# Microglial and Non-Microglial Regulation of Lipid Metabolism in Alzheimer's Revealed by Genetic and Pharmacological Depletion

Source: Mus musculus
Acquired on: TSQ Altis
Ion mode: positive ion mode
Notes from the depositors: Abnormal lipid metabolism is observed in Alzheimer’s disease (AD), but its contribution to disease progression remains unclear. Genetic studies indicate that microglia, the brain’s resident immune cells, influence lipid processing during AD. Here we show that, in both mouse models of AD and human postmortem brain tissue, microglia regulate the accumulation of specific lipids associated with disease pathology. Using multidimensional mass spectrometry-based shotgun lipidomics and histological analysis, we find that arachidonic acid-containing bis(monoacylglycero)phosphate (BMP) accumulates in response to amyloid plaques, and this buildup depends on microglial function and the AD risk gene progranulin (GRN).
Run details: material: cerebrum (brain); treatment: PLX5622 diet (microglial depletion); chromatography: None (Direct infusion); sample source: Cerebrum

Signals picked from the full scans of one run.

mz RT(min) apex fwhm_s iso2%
688.3 0.32 3.3e5 23 -
923.4 0.32 3.1e5 34 -
907.7 0.32 2.8e5 308 -
886.0 0.32 2.6e5 17 -
642.6 0.32 2.0e5 19 -
904.1 0.32 1.8e5 8 -
508.6 0.32 1.7e5 7 -
613.1 0.33 3.2e5 9 -
922.5 0.33 3.1e5 16 -
964.0 0.33 2.9e5 10 -
879.4 0.33 2.5e5 9 -
552.9 0.33 2.3e5 7 -
597.5 0.33 2.2e5 19 -
500.3 0.33 1.8e5 45 -
926.2 0.35 2.9e5 9 -
713.0 0.35 2.8e5 6 -
658.0 0.35 2.1e5 19 -
551.6 0.35 2.0e5 19 -
635.5 0.35 2.0e5 19 -
592.4 0.35 2.0e5 35 -
658.8 0.35 1.9e5 10 -
966.8 0.37 2.8e5 17 -
578.7 0.37 2.1e5 14 -
558.8 0.37 2.1e5 18 -
946.0 0.38 2.9e5 8 -
910.1 0.38 2.3e5 15 -
666.2 0.38 1.8e5 7 -
540.2 0.38 1.6e5 36 -
589.0 0.40 2.5e5 7 -
557.3 0.40 2.3e5 48 -
955.9 0.40 2.3e5 8 -
965.2 0.40 2.2e5 21 -
510.3 0.40 1.9e5 42 -
652.1 0.40 1.5e5 14 -
716.3 0.42 3.3e5 21 -
931.1 0.42 3.2e5 305 -
890.5 0.42 3.2e5 9 -
583.4 0.42 2.6e5 20 -
887.2 0.42 2.4e5 11 -
563.6 0.42 2.4e5 9 -
894.7 0.43 3.0e5 22 -
953.9 0.43 2.9e5 29 -
909.4 0.43 2.7e5 11 -
591.8 0.43 2.7e5 4 -
892.0 0.43 2.6e5 11 -
967.3 0.43 2.5e5 10 -
539.3 0.43 2.4e5 47 -
925.8 0.43 2.3e5 7 -
612.5 0.43 2.2e5 37 -
575.7 0.43 2.2e5 9 -
663.0 0.45 2.8e5 12 -
909.0 0.45 2.7e5 9 -
983.0 0.45 2.3e5 17 -
645.8 0.45 2.2e5 6 -
638.5 0.45 2.1e5 31 -
636.5 0.45 2.0e5 32 -
601.8 0.45 1.8e5 5 -
873.3 0.47 3.1e5 7 -
990.3 0.47 3.0e5 313 -
945.6 0.47 2.9e5 18 -
927.0 0.47 2.5e5 32 -
597.1 0.47 2.1e5 26 -
920.5 0.48 2.9e5 9 -
941.1 0.48 2.9e5 39 -
951.2 0.48 2.7e5 20 -
949.4 0.48 2.2e5 6 -
534.3 0.48 1.7e5 35 -
879.2 0.50 3.2e5 8 -
974.0 0.50 3.2e5 25 -
961.8 0.50 3.0e5 25 -
901.1 0.50 3.0e5 21 -
881.0 0.50 2.8e5 22 -
690.7 0.50 2.8e5 13 -
966.2 0.50 2.6e5 279 -
919.4 0.50 2.4e5 13 -
667.9 0.50 2.2e5 5 -
990.5 0.52 3.2e5 7 -
867.0 0.52 2.7e5 9 -
911.9 0.52 2.7e5 10 -
555.7 0.52 1.5e5 11 -
727.1 0.53 2.8e5 7 -
628.6 0.53 2.6e5 22 -
946.3 0.53 2.5e5 6 -
633.7 0.55 3.3e5 17 -
876.1 0.55 2.9e5 16 -
904.2 0.55 2.7e5 15 -
911.1 0.55 2.5e5 18 -
584.3 0.55 2.1e5 31 -
671.2 0.55 1.9e5 14 -
996.6 0.57 3.0e5 316 -
976.6 0.57 3.0e5 283 -
604.8 0.57 2.6e5 30 -
586.3 0.57 2.1e5 23 -
666.2 0.57 2.1e5 24 -
590.7 0.57 2.0e5 8 -
663.7 0.58 2.7e5 31 -
902.2 0.58 2.7e5 7 -
599.6 0.58 2.5e5 13 -
542.2 0.58 2.4e5 57 -
609.9 0.58 2.2e5 15 -
512.2 0.58 1.3e5 7 -
960.0 0.60 2.9e5 16 -
671.5 0.60 2.5e5 273 -
571.9 0.60 1.7e5 11 -
703.7 0.62 2.9e5 17 -
880.2 0.62 2.9e5 18 -
991.1 0.62 2.8e5 284 -
878.0 0.62 1.9e5 11 -
607.8 0.62 1.7e5 12 -
642.8 0.62 1.6e5 10 -
875.9 0.63 3.1e5 22 -
916.4 0.63 2.9e5 10 -
985.9 0.63 2.9e5 40 -
929.4 0.63 2.7e5 5 -
619.0 0.63 2.7e5 14 -
987.8 0.63 2.7e5 8 -
890.2 0.63 2.6e5 12 -
558.5 0.63 2.6e5 12 -
662.6 0.63 2.6e5 276 -
884.0 0.63 2.6e5 10 -
993.8 0.63 2.5e5 8 -
926.3 0.63 2.5e5 18 -
964.0 0.63 2.4e5 12 -
565.5 0.63 2.4e5 12 -
875.0 0.63 2.2e5 8 -
703.0 0.63 2.2e5 14 -
619.9 0.63 2.0e5 14 -
995.1 0.65 2.6e5 277 -
643.6 0.65 2.5e5 12 -
956.0 0.65 2.5e5 10 -
602.9 0.65 2.5e5 11 -
569.7 0.65 2.3e5 23 -
606.3 0.65 2.2e5 266 -
665.8 0.65 1.8e5 11 -
556.5 0.65 1.8e5 20 -
534.0 0.65 1.8e5 7 -
555.3 0.65 1.8e5 17 -
915.2 0.67 3.1e5 10 -
621.8 0.67 2.7e5 9 -
957.9 0.67 2.7e5 11 -
891.1 0.67 2.7e5 11 -
640.2 0.67 2.3e5 8 -
613.2 0.68 3.2e5 16 -
623.8 0.68 3.0e5 8 -
566.5 0.68 3.0e5 11 -
677.6 0.68 2.9e5 14 -
668.4 0.68 2.6e5 274 -
614.6 0.68 2.3e5 26 -
636.1 0.68 2.2e5 273 -
642.1 0.68 2.0e5 23 -
637.7 0.68 1.8e5 13 -
951.9 0.70 3.3e5 18 -
661.7 0.70 3.1e5 11 -
824.9 0.70 3.0e5 7 -
552.6 0.70 2.6e5 20 -
641.0 0.70 2.1e5 7 -
621.0 0.72 3.3e5 8 -
957.5 0.72 3.0e5 287 -
703.5 0.72 3.0e5 264 -
938.3 0.72 2.9e5 15 -
974.6 0.72 2.9e5 26 -
987.3 0.72 2.8e5 289 -
618.4 0.72 2.7e5 267 -
991.9 0.72 2.4e5 264 -
933.1 0.72 2.4e5 8 -
644.4 0.72 1.9e5 289 -
596.7 0.72 1.3e5 15 -
671.8 0.73 2.6e5 9 -
646.7 0.73 2.5e5 35 -
507.4 0.73 2.1e5 12 -
578.6 0.73 2.0e5 15 -
554.2 0.73 2.0e5 21 -
874.2 0.75 3.2e5 27 -
729.2 0.75 3.1e5 10 -
978.9 0.75 3.1e5 25 -
917.1 0.75 3.0e5 260 -
967.7 0.75 2.9e5 296 -
982.5 0.75 2.8e5 260 -
953.6 0.75 2.7e5 298 -
635.5 0.75 2.4e5 266 -
910.1 0.75 2.2e5 6 -
626.4 0.75 1.9e5 9 -
504.2 0.75 1.5e5 15 -
904.7 0.77 3.2e5 288 -
602.0 0.77 3.0e5 18 -
617.8 0.77 2.9e5 22 -
955.0 0.77 2.5e5 9 -
672.3 0.77 2.5e5 25 -
714.1 0.78 3.2e5 27 -
988.3 0.78 3.0e5 258 -
918.8 0.78 2.6e5 275 -
978.4 0.80 2.7e5 261 -
515.3 0.80 2.6e5 18 -
558.8 0.80 2.5e5 13 -
906.9 0.80 2.4e5 15 -
627.0 0.80 2.2e5 9 -
630.8 0.80 1.9e5 6 -
717.2 0.82 2.6e5 7 -
577.0 0.82 2.5e5 22 -
904.2 0.82 2.0e5 8 -
929.7 0.83 3.1e5 12 -
884.3 0.83 3.1e5 5 -
969.7 0.83 3.1e5 303 -
945.2 0.83 2.8e5 278 -
956.2 0.83 2.8e5 13 -
588.2 0.83 2.6e5 20 -
917.9 0.83 2.6e5 259 -
612.1 0.83 2.1e5 28 -
592.0 0.83 2.1e5 30 -
511.2 0.83 2.0e5 19 -
523.1 0.83 2.0e5 16 -
878.8 0.85 3.3e5 266 -
867.5 0.85 3.3e5 51 -
615.4 0.85 3.3e5 297 -
667.5 0.85 3.2e5 277 -
940.3 0.85 3.0e5 10 -
936.8 0.85 2.8e5 267 -
563.6 0.85 2.8e5 9 -
953.1 0.85 2.8e5 10 -
961.2 0.85 2.6e5 263 -
988.0 0.85 2.6e5 286 -
852.4 0.85 2.4e5 8 -
663.4 0.85 2.4e5 269 -
658.8 0.85 2.2e5 262 -
889.3 0.87 2.8e5 11 -
614.3 0.87 2.4e5 257 -
524.1 0.87 2.4e5 38 -
625.9 0.87 2.3e5 251 -
656.0 0.87 2.3e5 257 -
638.3 0.87 2.2e5 258 -
664.2 0.87 1.8e5 265 -
560.7 0.87 1.8e5 8 -
550.7 0.87 1.7e5 4 -
512.1 0.87 1.6e5 15 -
553.7 0.87 1.6e5 8 -
593.5 0.89 3.0e5 13 -
977.9 0.89 2.9e5 264 -
976.1 0.89 2.9e5 251 -
609.3 0.89 2.7e5 292 -
996.3 0.89 2.7e5 252 -
572.8 0.89 2.2e5 10 -
640.5 0.89 2.2e5 262 -
608.4 0.89 1.6e5 27 -
967.4 0.89 1.5e5 8 -
882.8 0.90 3.3e5 263 -
872.3 0.90 3.2e5 21 -
858.9 0.90 3.1e5 259 -
948.0 0.90 3.1e5 255 -
952.6 0.90 3.1e5 290 -
925.3 0.90 3.0e5 6 -
706.7 0.90 2.8e5 8 -
964.9 0.90 2.7e5 270 -
597.4 0.90 2.4e5 29 -
571.5 0.92 3.3e5 10 -
877.2 0.92 3.3e5 265 -
972.3 0.92 3.2e5 286 -
958.2 0.92 3.0e5 259 -
558.3 0.92 2.8e5 18 -
873.8 0.92 2.7e5 251 -
962.2 0.92 2.7e5 261 -
544.3 0.92 2.7e5 21 -
555.1 0.92 1.8e5 9 -
644.9 0.92 1.7e5 6 -
556.4 0.92 1.7e5 7 -
586.5 0.92 1.6e5 18 -
562.7 0.92 1.4e5 10 -
595.7 0.94 3.2e5 19 -
905.6 0.94 3.2e5 276 -
720.5 0.94 3.2e5 278 -
661.2 0.94 3.1e5 274 -
912.9 0.94 3.1e5 251 -
727.3 0.94 2.9e5 260 -
613.5 0.94 2.8e5 266 -
977.2 0.94 2.6e5 276 -
671.8 0.94 2.1e5 250 -
597.9 0.94 1.8e5 18 -
878.3 0.95 3.3e5 13 -
929.4 0.95 3.2e5 250 -
985.5 0.95 3.0e5 279 -
641.6 0.95 3.0e5 260 -
908.1 0.95 2.6e5 250 -
964.4 0.95 2.5e5 263 -
650.9 0.95 2.4e5 248 -
961.7 0.95 2.4e5 272 -
569.2 0.95 2.2e5 6 -
585.4 0.95 2.2e5 5 -
561.6 0.95 1.6e5 7 -
867.7 0.97 3.3e5 261 -
965.5 0.97 3.1e5 262 -
639.3 0.97 2.9e5 258 -
630.5 0.97 2.9e5 321 -
616.0 0.97 2.8e5 36 -
995.9 0.97 2.8e5 251 -
949.5 0.97 2.7e5 270 -
661.8 0.97 2.7e5 254 -
550.3 0.97 2.6e5 51 -
648.9 0.97 2.5e5 252 -
565.4 0.97 2.5e5 5 -
667.2 0.97 2.3e5 248 -
666.5 0.97 2.1e5 287 -
578.2 0.97 2.0e5 11 -
504.2 0.97 1.4e5 10 -
925.7 0.99 3.2e5 288 -
874.8 0.99 3.2e5 247 -
690.1 0.99 3.2e5 262 -
677.6 0.99 3.1e5 252 -
974.3 0.99 2.9e5 252 -
947.2 0.99 2.9e5 250 -
956.4 0.99 2.5e5 257 -
628.6 0.99 2.4e5 250 -
636.7 0.99 2.3e5 249 -
921.4 0.99 2.3e5 254 -
610.9 0.99 2.1e5 248 -
641.0 0.99 2.0e5 255 -
650.0 0.99 2.0e5 248 -
881.9 1.00 3.0e5 266 -
980.4 1.00 2.9e5 318 -
646.6 1.00 2.9e5 307 -
963.9 1.00 2.8e5 260 -
714.0 1.00 2.7e5 250 -
937.9 1.00 2.5e5 277 -
880.2 1.00 2.0e5 246 -
664.9 1.00 1.9e5 251 -
959.9 1.00 1.9e5 249 -
960.7 5.02 2.5e5 256 -
931.3 5.02 2.2e5 253 -
666.4 5.02 1.8e5 248 -
888.8 5.04 2.9e5 255 -
627.7 5.04 2.1e5 251 -
656.9 5.04 1.5e5 248 -
981.5 5.05 3.0e5 273 -
998.0 5.05 2.3e5 15 -
885.6 5.06 3.0e5 5 -
872.3 5.06 2.5e5 251 -
892.9 5.06 2.1e5 6 -
989.5 5.08 3.1e5 291 -
938.4 5.08 2.7e5 251 -
867.4 5.08 2.1e5 6 -
926.2 5.09 3.0e5 251 -
686.8 5.09 2.7e5 16 -
997.7 5.09 2.7e5 261 -
925.0 5.09 2.3e5 12 -
608.4 5.09 1.9e5 15 -
712.8 5.13 2.9e5 4 -
863.3 5.14 3.3e5 9 -
998.9 5.14 2.7e5 13 -
977.1 5.14 2.4e5 12 -
989.9 5.14 2.4e5 7 -
617.5 5.14 2.3e5 20 -
909.1 5.14 2.2e5 252 -
717.8 5.14 2.1e5 6 -
626.5 5.14 1.9e5 256 -
660.1 5.14 1.7e5 6 -
606.2 5.14 1.7e5 9 -
638.2 5.14 1.6e5 6 -
632.9 5.16 2.8e5 21 -
916.8 5.16 2.7e5 22 -
979.9 5.16 2.7e5 16 -
893.2 5.16 2.6e5 8 -
919.7 5.16 2.3e5 253 -
666.2 5.16 2.0e5 6 -
614.1 5.16 1.4e5 9 -
869.3 5.17 2.8e5 6 -
992.8 5.17 2.6e5 10 -
858.2 5.17 2.1e5 9 -
876.2 5.20 2.8e5 14 -
960.8 5.20 2.6e5 10 -
985.9 5.20 2.5e5 12 -
646.7 5.20 2.5e5 11 -
956.0 5.20 2.3e5 17 -
619.8 5.20 2.3e5 273 -
975.2 5.20 2.0e5 6 -
875.5 5.21 3.3e5 284 -
887.1 5.21 2.9e5 11 -
929.9 5.21 2.7e5 258 -
935.4 5.21 2.6e5 4 -
671.3 5.21 2.0e5 265 -
950.7 5.22 2.6e5 17 -
607.0 5.22 1.5e5 13 -
944.0 5.24 2.9e5 15 -
920.3 5.24 2.7e5 12 -
713.9 5.24 2.3e5 11 -
966.2 5.24 2.2e5 16 -
638.6 5.24 1.9e5 16 -
895.1 5.25 2.9e5 5 -
926.1 5.25 2.8e5 6 -
981.1 5.25 2.6e5 8 -
873.5 5.25 2.6e5 10 -
658.5 5.25 2.0e5 268 -
657.0 5.25 1.8e5 4 -
908.2 5.26 2.6e5 6 -
626.2 5.26 1.9e5 6 -
686.1 5.26 1.9e5 15 -
719.2 5.28 2.9e5 261 -
729.1 5.28 2.7e5 6 -
602.5 5.28 2.7e5 22 -
955.2 5.28 2.6e5 10 -
976.2 5.28 2.5e5 11 -
826.0 5.28 2.4e5 7 -
661.1 5.28 2.2e5 10 -
